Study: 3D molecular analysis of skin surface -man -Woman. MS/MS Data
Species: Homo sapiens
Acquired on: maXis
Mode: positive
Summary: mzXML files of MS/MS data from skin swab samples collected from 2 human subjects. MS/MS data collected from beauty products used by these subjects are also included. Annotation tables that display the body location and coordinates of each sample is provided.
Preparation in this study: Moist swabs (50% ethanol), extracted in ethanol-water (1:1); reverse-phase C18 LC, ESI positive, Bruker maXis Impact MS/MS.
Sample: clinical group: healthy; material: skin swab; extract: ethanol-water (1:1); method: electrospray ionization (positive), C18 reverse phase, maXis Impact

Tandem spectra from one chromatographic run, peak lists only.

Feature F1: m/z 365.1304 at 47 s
365.133 [100]; 188.072 [28]; 226.083 [27]; 140.045 [21];
355.221 [18]; 363.306 [17]; 353.243 [14]; 243.106 [10];
229.095 [9]; 229.116 [8]

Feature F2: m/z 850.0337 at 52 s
808.009 [100]; 675.977 [54]; 674.413 [43]; 574.310 [40];
236.951 [32]; 812.002 [32]; 319.937 [31]; 360.013 [31];
232.918 [31]; 388.980 [31]; 401.958 [30]; 601.049 [28];
372.856 [27]; 469.855 [27]; 818.111 [27]; 315.947 [26];
358.930 [26]; 462.005 [26]

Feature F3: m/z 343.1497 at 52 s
163.075 [100]; 322.930 [38]; 230.990 [24]; 268.277 [24];
309.198 [24]; 110.072 [22]; 309.278 [22]; 326.103 [21];
105.034 [20]; 116.938 [19]; 233.079 [19]; 341.261 [17];
127.111 [10]; 138.979 [8]; 305.242 [4]

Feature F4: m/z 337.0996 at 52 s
337.103 [100]; 291.130 [25]; 227.092 [20]; 196.127 [18];
228.974 [18]; 321.105 [17]; 203.998 [15]; 317.027 [15];
283.114 [15]; 319.281 [15]; 252.012 [15]; 277.005 [14];
187.056 [14]; 279.146 [14]; 232.782 [13]; 330.963 [13];
335.180 [13]; 204.761 [12]

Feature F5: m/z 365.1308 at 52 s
365.134 [100]; 290.350 [13]; 239.242 [11]; 185.103 [11];
313.983 [11]; 326.024 [11]; 341.234 [10]; 343.178 [9];
300.138 [9]; 313.116 [9]; 205.097 [9]; 233.274 [9];
354.033 [9]; 183.035 [8]; 204.083 [8]; 339.934 [8];
347.057 [7]; 280.881 [7]

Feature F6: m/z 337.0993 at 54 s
311.059 [100]; 335.067 [78]; 238.271 [69]; 249.985 [65];
268.750 [65]; 317.187 [63]; 275.193 [49]; 266.802 [33];
318.130 [10]

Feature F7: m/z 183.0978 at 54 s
183.097 [100]; 105.036 [39]; 159.967 [38]; 119.052 [31];
181.066 [26]; 97.970 [26]; 112.076 [24]; 141.971 [23]

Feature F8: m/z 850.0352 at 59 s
808.003 [100]; 329.979 [54]; 155.994 [51]; 646.431 [48];
566.983 [46]; 676.964 [45]; 684.062 [45]; 674.956 [43];
677.430 [43]; 266.919 [42]; 388.987 [41]; 211.005 [40];
212.915 [39]; 255.971 [39]; 365.936 [39]; 246.766 [38];
319.922 [38]; 808.953 [38]

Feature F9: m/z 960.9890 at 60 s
960.981 [100]; 891.338 [73]; 500.135 [61]; 564.994 [56];
585.906 [53]; 843.051 [50]; 770.127 [44]; 800.152 [44];
839.368 [44]; 830.007 [43]; 956.381 [43]; 740.816 [42];
943.939 [42]; 800.395 [41]; 958.999 [41]; 715.871 [39];
957.978 [39]; 831.952 [37]

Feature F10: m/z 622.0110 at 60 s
269.948 [100]; 578.956 [74]; 469.074 [58]; 509.999 [55];
278.850 [52]; 188.075 [49]; 499.993 [46]; 337.100 [45];
365.141 [43]; 381.111 [43]; 539.990 [43]; 105.026 [34];
369.015 [25]

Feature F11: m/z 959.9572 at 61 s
959.958 [100]; 957.980 [37]; 958.023 [33]; 365.133 [27];
927.730 [27]; 860.011 [24]; 720.266 [23]; 888.114 [23];
816.620 [21]; 854.033 [17]; 867.862 [17]; 522.935 [16];
627.853 [14]; 454.732 [10]; 780.980 [8]; 85.089 [5];
177.214 [3]

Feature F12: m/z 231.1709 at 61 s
219.028 [100]; 229.161 [100]; 229.182 [92]; 175.088 [86];
147.937 [84]; 169.912 [78]; 183.116 [75]; 210.110 [59]

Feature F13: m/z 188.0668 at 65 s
188.069 [100]; 141.959 [44]; 169.034 [44]; 128.089 [40];
163.116 [39]; 168.103 [39]; 163.989 [38]; 146.057 [36];
163.938 [35]; 128.053 [33]; 143.963 [33]; 143.996 [32];
186.104 [31]; 117.958 [30]; 132.100 [30]; 170.008 [30];
118.941 [30]; 145.959 [29]

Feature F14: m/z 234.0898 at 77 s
194.950 [100]; 226.133 [88]; 136.920 [80]; 210.959 [78];
187.982 [69]; 191.938 [67]; 180.962 [61]; 193.917 [55];
190.966 [49]; 217.957 [47]; 157.092 [43]

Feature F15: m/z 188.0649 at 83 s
184.127 [100]; 146.060 [92]; 148.041 [85]; 105.040 [83];
155.049 [79]; 128.967 [76]; 141.064 [74]; 118.063 [73];
144.975 [67]; 186.127 [65]; 115.068 [64]; 163.114 [64];
109.099 [61]; 125.989 [58]; 126.067 [58]; 150.056 [58];
171.102 [58]; 143.073 [56]

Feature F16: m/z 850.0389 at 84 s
807.994 [100]; 850.032 [35]; 703.760 [28]; 809.003 [23];
310.813 [21]; 377.157 [21]; 810.030 [20]; 548.781 [19];
675.983 [19]; 737.072 [17]; 838.792 [17]; 295.117 [17];
788.054 [16]; 750.610 [14]; 796.789 [14]; 672.156 [12];
686.245 [11]; 695.982 [11]

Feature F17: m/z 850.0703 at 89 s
807.999 [100]; 803.381 [36]; 628.550 [32]; 772.730 [32];
724.406 [31]; 772.597 [31]; 675.985 [30]; 808.969 [28];
636.148 [28]; 810.001 [26]; 798.143 [26]; 808.070 [26];
582.783 [25]; 651.648 [23]; 514.020 [22]; 815.289 [22];
724.443 [18]; 691.871 [18]

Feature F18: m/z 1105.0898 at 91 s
183.099 [100]; 865.751 [45]; 944.986 [39]; 932.215 [38];
181.090 [35]; 908.431 [34]; 1053.947 [34]; 1063.603 [33];
148.868 [32]; 937.930 [32]; 900.649 [31]; 1039.741 [31];
790.005 [30]; 184.103 [29]; 943.984 [29]; 1015.502 [29];
228.179 [27]; 804.572 [25]

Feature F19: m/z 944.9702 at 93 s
943.115 [100]; 439.008 [98]; 639.093 [85]; 538.894 [83];
812.910 [78]; 762.566 [76]; 661.194 [73]; 877.864 [73];
329.892 [71]; 263.926 [68]; 630.893 [68]; 406.243 [66];
915.729 [54]; 665.963 [46]; 922.009 [46]; 877.734 [44];
667.566 [41]; 755.296 [37]

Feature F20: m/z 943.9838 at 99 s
943.995 [100]; 230.954 [18]; 168.974 [17]; 797.503 [16];
663.808 [13]; 439.793 [13]; 708.864 [13]; 625.162 [12];
787.915 [12]; 524.999 [10]; 749.613 [10]; 675.960 [10];
229.070 [9]; 610.941 [9]; 844.931 [9]; 490.911 [8];
921.031 [8]; 929.168 [8]

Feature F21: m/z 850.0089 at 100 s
808.003 [100]; 809.008 [56]; 650.481 [47]; 613.941 [42];
506.118 [39]; 681.124 [39]; 399.083 [38]; 453.184 [36];
675.965 [33]; 775.006 [33]; 648.416 [31]; 809.047 [29];
562.754 [28]; 834.906 [28]; 716.005 [26]; 808.094 [26];
591.117 [25]; 660.550 [21]

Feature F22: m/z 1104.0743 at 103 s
183.101 [100]; 944.002 [54]; 182.088 [36]; 185.074 [34];
923.019 [34]; 1011.694 [33]; 899.479 [31]; 941.732 [31];
576.951 [30]; 964.857 [28]; 730.989 [28]; 945.021 [27];
227.092 [26]; 313.053 [26]; 1072.828 [25]; 179.180 [24];
517.302 [21]; 1058.126 [21]

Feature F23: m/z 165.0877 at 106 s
151.091 [100]; 145.066 [92]; 136.162 [79]; 125.985 [66];
149.958 [57]; 104.954 [17]

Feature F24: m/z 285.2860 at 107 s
203.984 [100]; 144.000 [94]; 268.172 [91]; 125.057 [89];
269.988 [83]; 265.065 [78]; 163.144 [76]; 261.226 [65];
173.092 [63]; 198.041 [61]; 225.225 [61]; 210.199 [57];
226.220 [56]; 141.897 [54]; 210.878 [52]; 274.127 [24];
262.057 [17]

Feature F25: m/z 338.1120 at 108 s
338.109 [100]; 245.062 [95]; 236.963 [73]; 311.188 [67];
261.178 [64]; 303.225 [60]; 278.143 [58]; 318.102 [54];
279.868 [49]; 225.105 [21]

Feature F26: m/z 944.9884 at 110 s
945.000 [100]; 421.255 [66]; 450.298 [49]; 566.096 [47];
278.960 [42]; 735.553 [37]; 587.945 [35]; 249.943 [34];
619.100 [34]; 690.981 [34]; 900.625 [34]; 483.131 [33];
754.519 [32]; 426.348 [30]; 623.749 [27]; 194.128 [24];
941.963 [21]; 811.786 [20]

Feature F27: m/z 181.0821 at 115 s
141.958 [100]; 159.965 [63]; 92.858 [42]; 118.947 [41];
141.985 [41]; 102.117 [36]; 124.047 [36]; 97.968 [31];
100.930 [27]; 111.949 [27]; 142.963 [26]; 124.071 [15]

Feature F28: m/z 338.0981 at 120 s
256.975 [100]; 180.007 [96]; 277.174 [87]; 156.940 [77];
200.043 [73]; 310.105 [73]; 336.139 [73]; 225.096 [65];
281.145 [56]; 200.125 [27]; 298.963 [12]

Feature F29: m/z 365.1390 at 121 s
365.135 [100]; 246.047 [16]; 332.191 [14]; 181.061 [13];
195.128 [13]; 236.887 [12]; 174.796 [11]; 337.399 [11];
144.111 [10]; 335.253 [10]; 318.712 [10]; 202.806 [10];
313.990 [10]; 252.006 [9]; 184.960 [9]; 341.230 [9];
359.174 [8]; 262.837 [8]

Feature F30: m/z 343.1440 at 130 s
163.074 [100]; 105.034 [46]; 236.177 [40]; 224.869 [36];
284.026 [32]; 323.220 [31]; 164.076 [29]; 341.315 [22];
331.209 [20]; 171.048 [16]

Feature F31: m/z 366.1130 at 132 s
301.007 [100]; 297.237 [96]; 364.178 [96]; 299.124 [94];
279.868 [90]; 299.934 [82]; 246.107 [80]; 363.844 [80];
359.231 [78]; 308.232 [76]; 363.666 [69]; 364.011 [69];
229.954 [61]; 243.106 [59]; 297.849 [55]; 311.290 [51];
225.284 [49]; 261.040 [27]

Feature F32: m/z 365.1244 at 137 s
363.249 [100]; 234.047 [67]; 342.114 [64]; 190.015 [61];
129.064 [59]; 205.077 [57]; 338.208 [54]; 361.786 [52];
337.853 [48]; 339.211 [47]; 341.168 [47]; 306.171 [43];
257.138 [42]; 137.123 [41]; 233.073 [41]; 358.236 [41];
275.996 [40]; 363.310 [40]

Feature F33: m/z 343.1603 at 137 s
163.075 [100]; 105.033 [43]; 247.179 [22]; 231.027 [21];
146.057 [19]; 285.110 [17]; 341.264 [16]; 343.164 [15];
328.224 [14]; 312.307 [11]; 173.092 [3]

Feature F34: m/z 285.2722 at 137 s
285.272 [100]; 246.135 [47]; 198.933 [45]; 155.175 [44];
225.216 [44]; 138.131 [40]; 228.998 [40]; 173.037 [32];
242.939 [32]; 248.250 [30]; 283.154 [27]; 283.255 [23];
144.161 [17]; 283.211 [17]; 185.155 [14]; 267.121 [12]

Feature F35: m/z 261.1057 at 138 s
261.109 [100]; 173.100 [42]; 216.115 [41]; 200.990 [40];
134.047 [37]; 97.988 [36]; 209.113 [36]; 199.115 [34];
223.150 [31]; 171.957 [30]; 236.979 [30]; 234.007 [30];
189.018 [26]; 220.964 [26]; 184.954 [18]; 81.953 [17]

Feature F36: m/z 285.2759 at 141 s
285.274 [100]; 198.061 [43]; 145.049 [40]; 127.158 [39];
202.967 [32]; 223.207 [32]; 175.032 [30]; 229.209 [30];
259.120 [29]; 131.000 [28]; 139.054 [28]; 178.919 [26];
283.154 [26]; 193.084 [22]; 209.179 [22]; 220.988 [22];
266.220 [22]; 194.997 [21]

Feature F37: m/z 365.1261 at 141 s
303.200 [100]; 244.156 [98]; 197.904 [74]; 323.084 [72];
277.177 [59]; 363.222 [57]; 269.255 [56]; 327.171 [56];
163.070 [54]; 214.920 [43]; 236.776 [39]; 361.135 [30]

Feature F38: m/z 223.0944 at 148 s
223.093 [100]; 205.080 [43]; 207.140 [40]; 119.080 [38];
156.176 [38]; 198.961 [38]; 176.931 [37]; 174.075 [34];
221.081 [32]; 221.018 [22]; 165.950 [20]; 195.139 [9]

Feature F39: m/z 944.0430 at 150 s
840.821 [100]; 723.040 [85]; 338.947 [84]; 804.182 [82];
632.058 [76]; 525.947 [67]; 528.928 [64]; 739.061 [62];
298.973 [60]; 413.072 [58]; 627.184 [58]; 686.114 [58];
747.450 [53]; 738.131 [51]; 756.779 [51]; 309.093 [49];
472.269 [35]; 748.217 [31]

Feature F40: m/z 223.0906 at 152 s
125.101 [100]; 194.092 [96]; 198.226 [96]; 170.922 [76];
151.094 [74]; 178.076 [72]; 221.074 [68]; 181.989 [64]

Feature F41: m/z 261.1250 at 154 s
142.121 [100]; 133.060 [59]; 234.101 [55]; 223.085 [53];
139.068 [48]; 162.933 [24]; 241.882 [24]; 143.080 [21]

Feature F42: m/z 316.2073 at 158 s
149.063 [100]; 106.038 [45]; 105.048 [44]; 246.060 [36];
193.059 [35]; 105.032 [33]; 194.059 [33]; 152.040 [32];
155.910 [32]; 259.322 [28]; 166.086 [27]; 271.071 [26];
228.182 [25]; 117.960 [22]; 165.059 [22]; 275.163 [18];
310.213 [12]

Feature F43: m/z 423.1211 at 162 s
291.085 [100]; 139.037 [97]; 225.119 [69]; 140.044 [47];
231.072 [42]; 123.044 [39]; 111.943 [37]; 199.025 [37];
219.140 [36]; 161.059 [35]; 221.080 [34]; 207.066 [33];
163.040 [32]; 292.083 [32]; 109.033 [31]; 250.057 [30];
286.011 [30]; 218.157 [29]

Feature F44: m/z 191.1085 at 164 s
144.101 [100]; 167.974 [28]; 154.977 [25]; 153.948 [24];
172.098 [22]; 144.974 [9]

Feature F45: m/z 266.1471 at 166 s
223.058 [100]; 122.061 [76]; 200.026 [75]; 222.099 [75];
197.073 [73]; 229.115 [73]; 173.050 [68]; 245.973 [63];
248.100 [58]; 250.117 [58]; 187.072 [56]; 222.150 [46];
239.008 [39]; 249.114 [39]; 185.117 [37]; 243.094 [37]

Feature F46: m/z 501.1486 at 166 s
153.070 [100]; 153.052 [76]; 153.015 [71]; 376.203 [71];
476.231 [70]; 213.101 [66]; 322.111 [63]; 431.997 [51];
381.029 [45]; 274.117 [43]; 329.115 [43]; 215.052 [42];
411.193 [41]; 453.522 [41]; 365.125 [36]; 338.120 [34];
458.014 [30]; 457.877 [28]

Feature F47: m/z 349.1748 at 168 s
153.053 [100]; 185.077 [81]; 349.180 [76]; 186.085 [72];
331.216 [66]; 154.069 [65]; 283.124 [61]; 309.166 [56];
211.019 [55]; 170.062 [48]; 250.079 [48]; 258.323 [45];
154.051 [43]; 311.122 [43]; 101.094 [42]; 211.082 [42];
281.118 [41]; 235.101 [38]

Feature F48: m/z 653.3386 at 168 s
337.095 [100]; 504.104 [78]; 474.777 [75]; 305.102 [66];
251.128 [61]; 582.480 [61]; 582.745 [55]; 501.587 [54];
355.183 [52]; 638.198 [52]; 482.239 [50]; 485.054 [48];
544.494 [48]; 609.146 [47]; 113.865 [46]; 197.867 [46];
423.972 [46]; 365.043 [42]

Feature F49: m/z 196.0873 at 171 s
138.065 [100]; 110.068 [70]; 152.946 [64]; 89.903 [60];
116.057 [58]; 121.148 [56]; 147.096 [56]; 165.991 [56];
171.050 [55]; 151.035 [45]; 179.031 [45]; 113.028 [41];
133.019 [38]; 179.066 [23]

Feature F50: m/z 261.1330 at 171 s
156.138 [100]; 182.126 [100]; 241.142 [98]; 207.106 [85];
174.136 [82]; 180.002 [78]; 195.091 [76]; 241.077 [65];
243.044 [60]; 243.221 [42]; 223.132 [22]

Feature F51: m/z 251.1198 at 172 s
251.124 [100]; 249.152 [30]; 207.994 [26]; 217.126 [26];
122.037 [25]; 201.795 [25]; 180.922 [24]; 191.929 [24];
113.865 [21]; 214.958 [19]; 163.982 [18]; 222.984 [15];
249.107 [7]

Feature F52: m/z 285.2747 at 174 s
283.154 [100]; 285.275 [37]; 278.950 [32]; 243.056 [28];
247.129 [28]; 269.089 [27]; 115.956 [25]; 248.806 [25];
283.258 [25]; 257.058 [24]; 283.198 [24]; 222.794 [24];
129.104 [23]; 247.241 [23]; 211.126 [21]; 274.097 [21];
113.059 [21]; 265.292 [21]

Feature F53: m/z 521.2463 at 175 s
521.253 [100]; 244.069 [46]; 251.122 [45]; 265.059 [45];
480.514 [45]; 515.740 [44]; 348.103 [40]; 463.529 [40];
498.503 [40]; 359.246 [39]; 500.976 [39]; 261.114 [37];
333.099 [36]; 507.478 [36]; 502.002 [35]; 494.020 [34];
518.955 [34]; 507.503 [33]

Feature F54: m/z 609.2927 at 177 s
606.295 [100]; 500.584 [97]; 607.276 [82]; 239.085 [75];
323.134 [75]; 566.954 [74]; 425.222 [71]; 447.081 [68];
365.129 [64]; 518.257 [64]; 267.143 [63]; 607.158 [62];
447.115 [60]; 368.136 [59]; 251.122 [56]; 555.060 [56];
409.193 [55]; 352.148 [53]

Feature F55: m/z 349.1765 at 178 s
185.084 [100]; 153.055 [83]; 154.066 [62]; 193.083 [40];
129.043 [37]; 181.077 [36]; 261.162 [35]; 324.125 [35];
212.079 [34]; 241.130 [32]; 211.071 [31]; 293.137 [31];
130.079 [29]; 125.061 [28]; 193.106 [28]; 303.096 [28];
130.981 [27]; 158.991 [27]

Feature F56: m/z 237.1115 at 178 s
237.115 [100]; 165.095 [24]; 217.144 [23]; 132.975 [23];
216.109 [23]; 141.075 [22]; 221.124 [22]; 219.942 [22];
109.103 [20]; 235.092 [20]; 183.024 [18]; 235.165 [18];
172.867 [17]; 235.128 [17]; 213.138 [15]; 172.054 [14];
161.091 [14]; 155.105 [12]

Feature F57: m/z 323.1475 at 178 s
323.146 [100]; 231.962 [40]; 123.126 [37]; 207.068 [36];
260.188 [33]; 321.276 [33]; 112.120 [31]; 285.277 [27];
321.158 [27]; 153.022 [26]; 197.109 [25]; 121.015 [24];
226.265 [22]; 318.101 [21]; 306.198 [16]

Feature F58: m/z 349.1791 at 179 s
349.184 [100]; 185.079 [29]; 311.124 [24]; 313.105 [22];
211.077 [20]; 187.085 [18]; 154.064 [18]; 186.136 [17];
239.088 [17]; 153.055 [16]; 324.118 [16]; 346.715 [16];
183.078 [16]; 188.113 [15]; 167.072 [15]; 288.102 [15];
225.090 [14]; 344.318 [14]

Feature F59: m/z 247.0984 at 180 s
182.066 [100]; 159.119 [91]; 245.099 [89]; 135.061 [88];
163.002 [88]; 229.148 [86]; 97.068 [78]; 212.137 [73];
207.085 [72]; 135.107 [70]; 227.107 [69]; 245.062 [69];
245.146 [69]; 219.048 [64]; 229.088 [61]; 173.113 [50];
139.005 [45]

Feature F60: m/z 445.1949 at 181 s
265.146 [100]; 94.037 [34]; 133.104 [26]; 247.136 [26];
114.065 [26]; 225.066 [25]; 267.159 [25]; 291.096 [24];
437.232 [24]; 160.080 [23]; 234.083 [22]; 159.112 [21];
192.785 [21]; 392.150 [21]; 425.793 [21]; 427.080 [21];
211.112 [21]; 266.139 [21]

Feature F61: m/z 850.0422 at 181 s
807.990 [100]; 524.620 [44]; 850.035 [42]; 678.768 [40];
848.022 [37]; 369.183 [36]; 791.224 [35]; 748.108 [33];
297.069 [30]; 383.168 [29]; 709.558 [28]; 745.253 [28];
810.029 [28]; 286.136 [28]; 336.281 [28]; 506.131 [28];
611.221 [28]; 633.049 [28]

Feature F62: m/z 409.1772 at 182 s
75.070 [100]; 399.106 [94]; 295.062 [78]; 347.057 [78];
206.030 [73]; 406.725 [73]; 317.161 [72]; 348.099 [72];
329.086 [69]; 136.061 [67]; 251.131 [67]; 353.071 [67];
407.231 [67]; 139.948 [66]; 217.105 [63]; 343.126 [63];
284.129 [61]; 336.654 [61]

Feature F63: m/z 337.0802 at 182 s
172.049 [100]; 304.154 [83]; 283.033 [74]; 201.007 [72];
179.103 [64]; 296.010 [64]; 153.038 [62]; 294.017 [55];
198.047 [53]; 322.036 [51]; 335.267 [45]; 162.020 [40];
303.096 [26]

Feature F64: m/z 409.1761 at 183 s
409.181 [100]; 140.087 [21]; 371.132 [17]; 153.129 [14];
316.131 [14]; 376.902 [14]; 407.211 [13]; 344.075 [13];
157.964 [13]; 235.013 [13]; 179.127 [12]; 184.051 [12];
189.034 [12]; 297.111 [12]; 318.204 [12]; 203.064 [11];
205.873 [11]; 278.152 [11]

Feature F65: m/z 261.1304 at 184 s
224.091 [100]; 245.143 [89]; 123.115 [88]; 135.077 [88];
187.113 [79]; 217.123 [79]; 259.066 [72]; 229.142 [68];
243.124 [68]; 205.088 [65]; 242.151 [65]; 188.176 [60];
219.971 [51]; 247.198 [49]; 241.139 [40]; 143.948 [11]

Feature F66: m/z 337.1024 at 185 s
337.107 [100]; 233.131 [24]; 131.075 [20]; 285.345 [17];
243.122 [15]; 304.088 [15]; 130.998 [13]; 287.228 [11];
322.251 [11]; 335.209 [10]; 242.114 [9]; 262.986 [6];
213.938 [5]

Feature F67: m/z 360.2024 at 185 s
163.072 [100]; 351.707 [68]; 208.101 [41]; 358.116 [41];
105.032 [40]; 175.119 [40]; 207.106 [40]; 320.310 [39];
229.121 [38]; 254.007 [37]; 209.038 [36]; 339.215 [36];
281.151 [35]; 250.088 [35]; 341.128 [34]; 354.134 [33];
138.092 [32]; 164.084 [32]

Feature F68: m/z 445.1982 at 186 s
265.146 [100]; 248.128 [32]; 170.117 [24]; 195.075 [24];
139.113 [24]; 167.111 [23]; 247.132 [22]; 266.150 [21];
404.212 [21]; 233.021 [21]; 79.917 [20]; 229.124 [20];
187.074 [19]; 340.675 [19]; 174.136 [18]; 383.087 [18];
424.669 [17]; 141.068 [17]

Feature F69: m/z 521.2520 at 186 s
521.253 [100]; 371.090 [71]; 519.157 [55]; 511.762 [49];
467.411 [47]; 519.275 [47]; 398.141 [45]; 269.043 [44];
441.238 [44]; 283.158 [43]; 181.054 [35]; 108.075 [34];
518.298 [34]; 142.995 [33]; 229.927 [33]; 298.031 [31];
503.306 [31]; 519.109 [31]

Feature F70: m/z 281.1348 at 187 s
265.146 [100]; 279.120 [100]; 214.063 [65]; 251.074 [61];
91.056 [60]; 120.078 [60]; 179.103 [59]; 121.161 [56];
217.147 [56]; 232.184 [54]; 233.119 [53]; 224.762 [51];
245.102 [51]; 115.038 [49]; 121.100 [49]; 234.043 [48];
123.079 [46]; 179.002 [46]

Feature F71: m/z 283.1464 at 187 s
265.141 [100]; 281.132 [99]; 281.108 [78]; 192.056 [71];
251.084 [62]; 133.067 [60]; 127.057 [56]; 160.998 [56];
93.073 [55]; 135.056 [49]; 165.092 [48]; 261.004 [47];
203.901 [46]; 261.146 [46]; 149.128 [45]; 266.145 [45];
153.015 [44]; 223.089 [43]

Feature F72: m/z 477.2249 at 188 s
477.230 [100]; 279.133 [22]; 459.271 [18]; 344.104 [15];
429.325 [13]; 275.123 [12]; 475.250 [12]; 123.962 [11];
347.164 [11]; 475.653 [11]; 202.078 [11]; 237.092 [11];
263.128 [11]; 153.102 [10]; 261.114 [10]; 297.147 [10];
303.089 [10]; 120.068 [10]

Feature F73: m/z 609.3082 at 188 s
609.309 [100]; 267.153 [20]; 279.126 [18]; 337.849 [17];
377.169 [13]; 167.840 [13]; 265.147 [13]; 307.126 [12];
457.166 [12]; 181.048 [12]; 589.665 [12]; 315.031 [11];
403.140 [11]; 97.027 [10]; 335.176 [10]; 569.635 [10];
491.158 [10]; 493.290 [10]

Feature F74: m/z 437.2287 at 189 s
269.144 [100]; 233.079 [93]; 319.171 [90]; 417.271 [87];
211.057 [80]; 163.063 [74]; 435.219 [72]; 220.979 [69];
268.048 [64]; 404.208 [64]; 249.101 [61]; 325.083 [61];
406.689 [61]; 412.166 [61]; 295.155 [59]; 155.949 [52];
425.855 [51]; 265.136 [44]
